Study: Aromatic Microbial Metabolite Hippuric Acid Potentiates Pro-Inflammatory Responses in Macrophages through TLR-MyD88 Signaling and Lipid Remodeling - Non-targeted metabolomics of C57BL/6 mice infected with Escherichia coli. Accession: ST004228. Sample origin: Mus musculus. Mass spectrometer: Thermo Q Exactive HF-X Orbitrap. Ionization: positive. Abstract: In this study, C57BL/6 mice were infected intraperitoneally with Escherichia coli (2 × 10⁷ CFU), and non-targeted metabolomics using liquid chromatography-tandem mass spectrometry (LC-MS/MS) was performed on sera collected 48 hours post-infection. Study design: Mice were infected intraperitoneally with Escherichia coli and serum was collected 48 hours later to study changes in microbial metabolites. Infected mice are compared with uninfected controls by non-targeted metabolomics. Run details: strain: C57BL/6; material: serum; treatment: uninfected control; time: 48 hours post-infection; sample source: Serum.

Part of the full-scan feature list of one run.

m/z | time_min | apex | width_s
307.264 | 1.30 | 5.6e5 | 9
157.102 | 1.30 | 5.3e5 | 9
265.217 | 1.30 | 5.1e5 | 22
375.290 | 1.30 | 5.1e5 | 6
347.186 | 1.30 | 5.0e5 | 4
373.275 | 1.30 | 4.9e5 | 8
482.385 | 1.30 | 4.8e5 | 6
185.133 | 1.30 | 4.6e5 | 6
312.254 | 1.30 | 4.6e5 | 15
284.222 | 1.30 | 4.5e5 | 4
81.807 | 1.30 | 4.5e5 | 6
377.306 | 1.30 | 4.5e5 | 6
434.327 | 1.30 | 4.5e5 | 7
243.175 | 1.30 | 4.5e5 | 4
215.144 | 1.30 | 4.4e5 | 4
349.274 | 1.30 | 4.4e5 | 7
322.275 | 1.30 | 4.3e5 | 4
203.180 | 1.30 | 4.1e5 | 7
357.279 | 1.30 | 4.0e5 | 7
417.301 | 1.30 | 3.9e5 | 7
173.097 | 1.30 | 3.9e5 | 4
367.225 | 1.30 | 3.9e5 | 6
403.322 | 1.30 | 3.8e5 | 7
443.317 | 1.30 | 3.8e5 | 7
177.092 | 1.30 | 3.8e5 | 7
289.217 | 1.30 | 3.8e5 | 10
97.102 | 1.30 | 3.5e5 | 10
359.295 | 1.30 | 3.3e5 | 6
91.055 | 1.32 | 6.6e6 | 26
105.070 | 1.32 | 3.8e6 | 8
95.086 | 1.32 | 3.5e6 | 28
293.192 | 1.32 | 3.4e6 | 8
299.259 | 1.32 | 3.1e6 | 8
319.228 | 1.32 | 3.0e6 | 8
131.086 | 1.32 | 2.9e6 | 8
133.102 | 1.32 | 2.8e6 | 10
281.248 | 1.32 | 2.6e6 | 10
118.065 | 1.32 | 2.5e6 | 23
354.265 | 1.32 | 2.5e6 | 7
193.123 | 1.32 | 2.3e6 | 8
283.206 | 1.32 | 2.3e6 | 7
247.170 | 1.32 | 2.2e6 | 8
179.107 | 1.32 | 2.1e6 | 8
416.229 | 1.32 | 2.0e6 | 8
297.243 | 1.32 | 2.0e6 | 12
336.254 | 1.32 | 2.0e6 | 6
117.070 | 1.32 | 1.9e6 | 8
267.211 | 1.32 | 1.8e6 | 8
271.227 | 1.32 | 1.8e6 | 7
219.139 | 1.32 | 1.7e6 | 8
161.097 | 1.32 | 1.7e6 | 8
295.228 | 1.32 | 1.7e6 | 9
205.123 | 1.32 | 1.6e6 | 10
316.285 | 1.32 | 1.6e6 | 7
81.070 | 1.32 | 1.5e6 | 10
145.102 | 1.32 | 1.5e6 | 8
93.070 | 1.32 | 1.3e6 | 26
167.107 | 1.32 | 1.3e6 | 9
318.244 | 1.32 | 1.2e6 | 7
75.808 | 1.32 | 1.2e6 | 8
201.128 | 1.32 | 1.2e6 | 8
137.133 | 1.32 | 1.1e6 | 9
191.107 | 1.32 | 1.1e6 | 7
173.133 | 1.32 | 1.1e6 | 8
317.212 | 1.32 | 1.0e6 | 9
187.112 | 1.32 | 1.0e6 | 8
283.264 | 1.32 | 9.3e5 | 8
288.254 | 1.32 | 8.9e5 | 8
179.144 | 1.32 | 7.8e5 | 27
265.196 | 1.32 | 7.8e5 | 6
314.270 | 1.32 | 7.5e5 | 8
379.176 | 1.32 | 7.3e5 | 10
345.243 | 1.32 | 7.3e5 | 8
275.201 | 1.32 | 7.2e5 | 11
115.055 | 1.32 | 7.1e5 | 8
199.149 | 1.32 | 7.1e5 | 8
323.259 | 1.32 | 7.0e5 | 9
175.112 | 1.32 | 6.8e5 | 10
293.212 | 1.32 | 6.7e5 | 10
171.117 | 1.32 | 6.0e5 | 6
203.144 | 1.32 | 5.7e5 | 25
293.139 | 1.32 | 5.7e5 | 7
480.369 | 1.32 | 5.6e5 | 8
318.301 | 1.32 | 5.4e5 | 7
273.185 | 1.32 | 5.1e5 | 9
261.222 | 1.32 | 5.1e5 | 18
347.259 | 1.32 | 5.0e5 | 7
141.070 | 1.32 | 4.8e5 | 4
229.159 | 1.32 | 4.7e5 | 8
128.062 | 1.32 | 4.7e5 | 9
245.154 | 1.32 | 4.6e5 | 6
380.280 | 1.32 | 4.3e5 | 7
384.312 | 1.32 | 4.2e5 | 4
169.102 | 1.32 | 4.1e5 | 6
231.175 | 1.32 | 4.1e5 | 7
424.306 | 1.32 | 3.9e5 | 4
272.223 | 1.32 | 3.7e5 | 4
311.238 | 1.32 | 3.7e5 | 4
191.144 | 1.32 | 3.6e5 | 28
243.211 | 1.32 | 3.2e5 | 7
277.217 | 1.34 | 3.4e6 | 8
263.201 | 1.34 | 2.1e6 | 8
249.186 | 1.34 | 2.0e6 | 11
253.217 | 1.34 | 1.2e6 | 8
343.225 | 1.34 | 1.2e6 | 7
149.133 | 1.34 | 9.5e5 | 25
189.164 | 1.34 | 8.6e5 | 19
382.296 | 1.34 | 8.0e5 | 6
256.191 | 1.34 | 7.5e5 | 8
365.197 | 1.34 | 7.0e5 | 8
315.196 | 1.34 | 6.6e5 | 13
235.206 | 1.34 | 6.5e5 | 13
181.159 | 1.34 | 4.7e5 | 18
290.270 | 1.34 | 4.6e5 | 4
79.055 | 1.34 | 4.4e5 | 8
363.254 | 1.34 | 4.2e5 | 9
237.222 | 1.34 | 4.2e5 | 17
177.164 | 1.34 | 4.2e5 | 16
253.144 | 1.36 | 4.5e6 | 8
239.165 | 1.36 | 4.3e6 | 20
268.155 | 1.36 | 3.4e6 | 7
242.176 | 1.36 | 2.6e6 | 7
265.181 | 1.36 | 2.3e6 | 16
281.175 | 1.36 | 1.2e6 | 20
254.176 | 1.36 | 1.0e6 | 8
275.169 | 1.36 | 9.6e5 | 9
267.196 | 1.36 | 9.3e5 | 18
362.988 | 1.36 | 9.0e5 | 6
255.232 | 1.36 | 8.4e5 | 12
483.648 | 1.36 | 7.4e5 | 4
225.186 | 1.36 | 6.7e5 | 23
241.180 | 1.36 | 6.3e5 | 27
415.321 | 1.36 | 6.2e5 | 19
243.196 | 1.36 | 5.7e5 | 7
281.212 | 1.36 | 5.3e5 | 17
258.207 | 1.36 | 4.2e5 | 16
217.196 | 1.36 | 3.9e5 | 11
529.256 | 1.37 | 6.5e6 | 6
79.384 | 1.37 | 6.4e6 | 4
79.385 | 1.37 | 4.6e6 | 7
498.805 | 1.37 | 4.6e6 | 8
585.318 | 1.37 | 3.4e6 | 7
654.334 | 1.37 | 3.1e6 | 8
79.496 | 1.37 | 2.7e6 | 6
637.307 | 1.37 | 2.7e6 | 8
663.455 | 1.37 | 2.2e6 | 7
363.192 | 1.37 | 2.1e6 | 7
178.616 | 1.37 | 2.0e6 | 7
79.496 | 1.37 | 1.9e6 | 6
178.618 | 1.37 | 1.7e6 | 6
730.465 | 1.37 | 1.7e6 | 8
427.265 | 1.37 | 1.5e6 | 7
292.193 | 1.37 | 1.3e6 | 6
431.317 | 1.37 | 1.2e6 | 13
141.066 | 1.37 | 1.1e6 | 11
583.378 | 1.37 | 1.1e6 | 6
680.482 | 1.37 | 9.8e5 | 6
259.170 | 1.37 | 9.4e5 | 17
178.866 | 1.37 | 8.8e5 | 6
219.175 | 1.37 | 8.5e5 | 22
52.576 | 1.37 | 7.2e5 | 4
178.869 | 1.37 | 7.1e5 | 6
455.182 | 1.37 | 7.0e5 | 6
320.701 | 1.37 | 6.6e5 | 7
332.280 | 1.37 | 6.2e5 | 11
640.395 | 1.37 | 5.4e5 | 4
167.144 | 1.37 | 4.3e5 | 25
357.215 | 1.39 | 6.2e6 | 8
294.862 | 1.39 | 5.4e6 | 8
389.255 | 1.39 | 3.4e6 | 7
272.186 | 1.39 | 3.0e6 | 9
351.244 | 1.39 | 2.6e6 | 7
332.872 | 1.39 | 2.5e6 | 7
425.776 | 1.39 | 2.4e6 | 7
391.285 | 1.39 | 1.8e6 | 19
228.160 | 1.39 | 9.8e5 | 8
363.239 | 1.39 | 7.5e5 | 6
371.102 | 1.39 | 7.4e5 | 7
207.175 | 1.39 | 6.6e5 | 27
391.496 | 1.39 | 6.3e5 | 4
379.229 | 1.39 | 5.9e5 | 9
490.403 | 1.39 | 5.8e5 | 6
360.290 | 1.39 | 5.7e5 | 13
315.254 | 1.39 | 5.6e5 | 9
266.139 | 1.39 | 4.8e5 | 19
313.238 | 1.39 | 4.4e5 | 18
713.424 | 1.39 | 4.4e5 | 4
445.636 | 1.39 | 4.3e5 | 6
202.108 | 1.39 | 4.1e5 | 4
311.222 | 1.39 | 3.2e5 | 12
384.773 | 1.41 | 6.1e6 | 8
310.238 | 1.41 | 5.4e6 | 17
181.086 | 1.41 | 4.7e6 | 7
430.245 | 1.41 | 4.4e6 | 7
256.851 | 1.41 | 3.7e6 | 8
599.392 | 1.41 | 2.9e6 | 8
502.317 | 1.41 | 2.3e6 | 9
485.291 | 1.41 | 2.3e6 | 7
341.353 | 1.41 | 1.7e6 | 9
241.155 | 1.41 | 1.4e6 | 19
